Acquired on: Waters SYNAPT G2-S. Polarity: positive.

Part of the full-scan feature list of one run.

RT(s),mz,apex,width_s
47,134.097,3.0e3,14
47,377.153,2.9e3,4
47,461.106,2.7e3,3
48,140.082,1.4e4,11
48,240.159,5.8e3,10
48,144.102,4.3e3,9
48,264.121,4.0e3,5
48,281.149,3.4e3,7
48,137.107,3.3e3,9
48,208.097,3.2e3,8
48,236.092,2.4e3,8
48,223.144,2.4e3,9
49,188.074,1.6e4,7
49,242.138,7.2e3,8
49,167.107,3.1e3,12
49,253.156,2.8e3,17
51,153.066,4.9e4,18
51,374.253,6.8e3,22
51,224.128,2.5e3,13
52,131.049,9.8e3,10
52,103.054,6.7e3,10
52,108.045,5.3e3,25
53,154.050,2.5e4,17
53,156.066,3.1e3,15
54,136.040,1.5e5,17
55,297.144,5.5e3,21
58,168.065,7.4e3,20
59,181.097,4.4e3,27
59,199.107,3.6e3,21
60,166.123,3.8e3,40
60,142.086,2.6e3,12
63,140.071,5.5e3,11
63,125.071,4.8e3,19
67,154.097,8.3e3,26
67,183.113,8.3e3,15
67,139.098,6.1e3,15
67,122.071,3.7e3,17
67,175.126,3.1e3,10
68,167.093,2.9e4,16
68,211.118,9.8e3,26
68,150.055,9.4e3,9
68,278.136,5.6e3,20
68,184.097,4.8e3,26
68,194.190,4.8e3,6
68,264.120,3.7e3,20
68,301.065,2.8e3,8
68,246.133,2.8e3,23
68,319.126,2.8e3,20
68,253.119,2.5e3,21
68,212.126,2.4e3,27
68,289.115,2.3e3,21
71,310.162,3.5e3,19
72,282.112,2.5e3,8
76,255.072,3.8e3,12
77,235.118,1.5e4,18
78,266.136,7.4e3,18
78,230.092,3.8e3,9
78,409.181,3.2e3,18
78,248.103,3.1e3,9
78,282.117,2.5e3,11
79,311.073,9.3e3,10
79,252.120,9.0e3,18
79,457.088,3.0e3,16
79,327.046,2.4e3,10
80,136.062,1.5e4,10
80,268.103,7.1e3,30
80,248.125,4.2e3,18
80,155.082,3.7e3,14
80,170.081,2.3e3,20
81,161.107,2.8e4,6
81,130.086,4.2e3,21
81,151.061,3.9e3,34
81,226.143,3.7e3,32
84,197.128,1.3e4,12
84,316.211,1.2e4,16
84,127.039,2.4e3,26
85,130.065,7.6e3,45
85,244.117,2.4e3,15
88,366.154,7.1e3,50
88,243.101,4.9e3,26
88,436.159,3.9e3,25
88,150.055,3.4e3,13
88,383.111,2.7e3,22
91,139.050,3.1e4,20
94,188.073,2.7e3,18
95,142.086,6.2e3,27
95,163.123,2.4e3,7
96,114.066,7.5e4,24
96,140.053,2.3e3,19
99,193.133,2.9e3,7
100,177.102,6.3e4,7
100,227.125,2.4e3,25
101,116.107,5.6e3,8
103,184.064,7.9e3,24
103,169.133,2.8e3,11
103,104.107,2.5e3,23
106,149.108,1.0e5,6
110,112.051,6.2e3,41
110,271.059,4.0e3,31
110,298.201,3.7e3,5
110,124.076,2.4e3,5
111,166.072,6.2e4,14
111,316.211,1.1e4,19
111,447.091,5.4e3,32
112,131.049,5.4e3,7
112,149.046,4.4e3,14
112,126.066,3.4e3,17
113,103.054,3.3e3,10
117,121.065,3.1e3,6
118,179.118,4.5e3,7
118,115.087,2.6e3,5
120,183.113,1.0e4,7
120,179.081,3.4e3,14
120,146.118,2.9e3,7
120,227.102,2.8e3,13
120,128.107,2.4e3,5
121,130.123,3.3e4,5
121,112.112,8.7e3,5
121,180.102,3.2e3,8
122,174.149,7.7e3,5
122,230.138,4.2e3,13
122,317.094,3.6e3,20
123,166.086,2.8e3,6
127,165.102,2.9e4,5
128,159.051,5.0e3,21
128,297.144,4.3e3,11
128,279.133,3.5e3,26
129,334.121,3.6e3,16
131,270.169,3.4e3,7
132,190.050,1.0e4,8
132,144.044,4.0e3,9
133,118.065,9.4e3,8
133,377.144,5.7e3,37
134,105.034,4.8e3,8
135,176.078,3.1e3,19
137,138.055,1.5e4,30
138,130.065,9.1e3,10
139,160.133,6.3e3,36
142,200.128,5.4e3,6
142,135.055,2.7e3,9
142,181.060,2.4e3,9
146,170.081,5.6e3,15
151,444.055,4.9e3,19
152,499.056,4.5e3,19
152,713.066,2.3e3,9
153,446.052,6.2e3,19
153,340.046,4.4e3,19
153,448.050,4.0e3,19
153,497.058,3.1e3,19
153,336.052,2.9e3,19
153,607.058,2.5e3,16
153,445.054,2.4e3,17
153,393.049,2.3e3,19
154,150.091,1.0e4,18
154,338.049,5.1e3,19
159,366.154,2.2e4,5
159,297.144,7.2e3,4
159,190.123,2.8e3,5
159,177.054,2.6e3,4
160,316.211,2.0e4,15
160,192.102,5.3e3,9
160,150.077,5.1e3,13
161,175.123,1.1e4,8
161,237.123,9.3e3,9
161,251.138,6.8e3,8
161,219.113,5.3e3,8
161,191.118,4.6e3,8
161,134.097,4.1e3,8
162,279.133,1.6e4,8
162,319.126,5.3e3,7
162,148.112,4.2e3,8
162,299.160,4.0e3,6
162,126.055,3.2e3,13
163,126.066,4.0e3,9
164,137.046,3.4e3,14
165,146.060,4.5e3,8
165,245.113,4.3e3,15
166,243.101,1.0e4,7
166,383.112,5.9e3,7
166,130.123,5.8e3,14
168,436.159,8.8e3,7
168,112.112,2.8e3,13
168,123.044,2.5e3,8
169,124.076,6.7e3,16
169,116.071,4.6e3,24
169,273.075,3.1e3,9
170,263.139,1.2e4,16
171,304.299,4.5e3,43
172,332.331,1.9e4,43
172,374.253,7.5e3,12
172,177.102,6.9e3,16
172,372.237,2.7e3,24
173,158.027,4.1e3,9
173,283.111,2.8e3,23
174,232.154,3.2e3,23
175,149.107,8.3e3,12
175,301.212,7.4e3,6
175,360.362,5.8e3,42
176,280.165,9.3e3,23
177,447.091,1.3e4,9
177,271.060,8.6e3,9
177,333.334,5.0e3,44
182,181.086,7.0e3,8
182,188.034,6.2e3,13
182,237.148,5.0e3,8
183,206.045,3.5e4,12
183,160.039,5.9e3,14
183,266.139,4.8e3,31
183,135.081,2.4e3,8
184,201.065,3.1e3,12
185,178.050,2.8e3,13
190,257.080,9.9e3,8
190,433.111,4.3e3,9
191,180.100,4.2e3,16
192,158.117,6.4e5,17
192,209.056,2.9e3,15
192,177.164,2.9e3,8
193,144.081,2.8e3,8
194,315.227,5.3e3,12
198,120.081,3.4e3,9
200,157.076,3.6e3,7
200,166.084,3.2e3,11
200,203.081,2.5e3,7
200,263.102,2.4e3,6
200,130.065,2.3e3,7
201,301.212,7.4e3,9
201,382.149,3.0e3,5
203,287.196,8.6e3,7
204,285.075,9.1e3,5
204,461.107,7.3e3,6
204,267.137,2.4e3,8
205,431.096,1.0e5,5
205,255.065,6.8e4,5
206,202.118,5.2e3,18
207,220.118,1.5e4,5
207,181.061,1.0e4,5
207,202.108,6.8e3,5
207,162.055,6.2e3,5
207,135.055,3.4e3,5
207,273.075,2.8e3,8
207,241.085,2.7e3,6
207,137.060,2.6e3,5
208,257.080,2.8e4,5
208,184.097,5.6e3,7
208,279.133,5.3e3,9
208,112.076,4.9e3,6
208,165.055,4.4e3,9
208,126.092,3.3e3,5
208,433.109,3.1e3,8
208,228.098,2.7e3,7
208,123.044,2.5e3,7
209,240.159,3.1e4,5
209,271.060,2.1e4,6
209,330.059,1.0e4,5
209,282.119,7.8e3,9
209,171.076,6.6e3,6
209,447.091,6.5e3,6
209,477.102,5.9e3,5
209,172.097,4.3e3,8
209,378.085,3.6e3,6
209,165.054,3.3e3,8
209,181.133,3.1e3,6
209,119.089,3.0e3,20
209,125.071,2.9e3,6
209,165.128,2.8e3,6
209,194.154,2.7e3,5
209,123.117,2.4e3,6
210,150.077,8.5e3,9
210,110.060,2.8e3,14
212,139.050,3.3e3,10
212,150.055,2.6e3,8
212,326.086,2.4e3,7
213,165.102,6.3e4,5
213,132.102,5.8e3,9
213,116.107,3.5e3,5
216,240.109,2.9e3,30
218,126.022,1.6e4,22
218,303.070,4.3e3,9
218,180.138,4.1e3,8
219,226.143,1.9e4,8
219,127.039,1.7e4,9
219,501.064,8.5e3,11
219,376.050,7.4e3,11
219,251.036,6.9e3,13
219,626.078,6.8e3,11
219,751.092,4.6e3,11
219,109.101,3.0e3,10
220,144.102,1.0e6,15
220,287.196,1.7e4,10
220,179.118,7.4e3,3
221,118.086,3.7e4,26
222,148.133,7.0e3,3
223,104.107,2.3e4,3
225,195.113,3.7e4,5
225,242.185,3.7e3,4
225,116.107,3.3e3,5
225,108.012,2.5e3,23
228,204.150,4.4e3,4
229,176.164,2.1e4,4
229,126.091,2.0e4,5
233,179.004,3.2e3,7
235,137.071,3.0e5,4
237,140.071,3.6e4,5
239,332.330,1.2e4,30
239,211.107,4.0e3,5
241,132.102,2.6e4,5
241,304.299,3.4e3,29
242,142.123,1.4e4,6
244,360.362,3.5e3,28
248,138.055,3.1e5,12
249,229.154,1.5e4,8
250,160.097,6.0e3,13
251,230.186,5.7e3,4
252,109.076,1.2e4,4
252,126.103,5.4e3,4
253,364.903,5.9e3,5
253,176.010,3.5e3,5
253,182.058,3.3e3,5
254,267.110,2.9e3,8
254,225.970,2.4e3,5
255,201.933,1.9e4,9
255,756.810,3.0e3,7
256,495.863,7.1e3,13
256,399.884,2.5e3,14
256,301.908,2.4e3,11
257,691.816,1.8e4,14
257,593.840,9.7e3,14
258,789.792,2.3e3,9
261,122.071,5.4e3,5
261,144.048,3.7e3,5
265,136.940,1.4e5,15
265,825.778,4.6e3,14
268,528.846,2.9e5,13
268,626.823,2.5e5,13
268,332.893,2.3e5,14
268,234.917,1.5e5,15
268,430.870,7.7e4,13
268,822.776,5.3e4,13
268,724.799,2.9e4,13
268,630.820,2.1e4,13
268,532.843,1.5e4,13
268,826.773,8.4e3,13
268,728.797,4.1e3,13
268,434.867,3.3e3,14
269,336.890,4.8e3,14
271,299.910,1.0e4,4
271,397.887,9.1e3,4
272,201.933,3.0e4,8
272,756.810,4.1e3,4
272,758.807,2.8e3,4
272,560.856,2.7e3,4
273,205.998,3.1e3,7
276,364.903,1.7e4,9
276,527.872,5.0e3,10
276,690.843,3.1e3,9
278,204.123,5.8e3,9
279,332.330,6.1e3,18
279,458.177,2.7e3,5
280,444.161,2.5e3,12
281,174.124,4.1e4,8
281,126.022,1.1e4,13
282,229.154,3.3e3,8
282,204.134,2.6e3,6
284,230.124,7.5e3,4
284,188.103,2.8e3,5
288,185.959,3.3e3,5
289,316.982,3.1e3,7
290,174.050,1.0e4,5
290,338.056,7.2e3,5
290,584.064,5.1e3,5
290,398.984,2.8e3,7
290,595.973,2.7e3,6
290,502.061,2.4e3,6
291,169.986,2.8e4,7
291,644.992,5.0e3,7
292,579.999,4.8e4,6
292,333.991,3.5e4,6
292,826.007,2.1e4,6
292,497.996,2.0e4,6
292,744.004,1.7e4,6
292,662.002,1.7e4,6
292,251.988,1.3e4,6
292,415.994,7.4e3,6
293,428.188,3.4e3,7
293,834.511,3.1e3,6
294,450.169,4.5e3,6
294,843.518,4.3e3,7
295,515.006,3.2e5,9
295,268.998,2.9e5,10
295,433.003,2.5e5,9
295,186.995,2.2e5,11
295,843.017,1.9e5,8
295,104.993,1.6e5,11
295,679.011,1.5e5,9
295,761.014,1.5e5,9
295,597.009,1.3e5,9
295,351.000,2.7e4,9
295,802.014,7.5e3,8
295,802.516,3.5e3,7
299,612.983,2.6e3,16
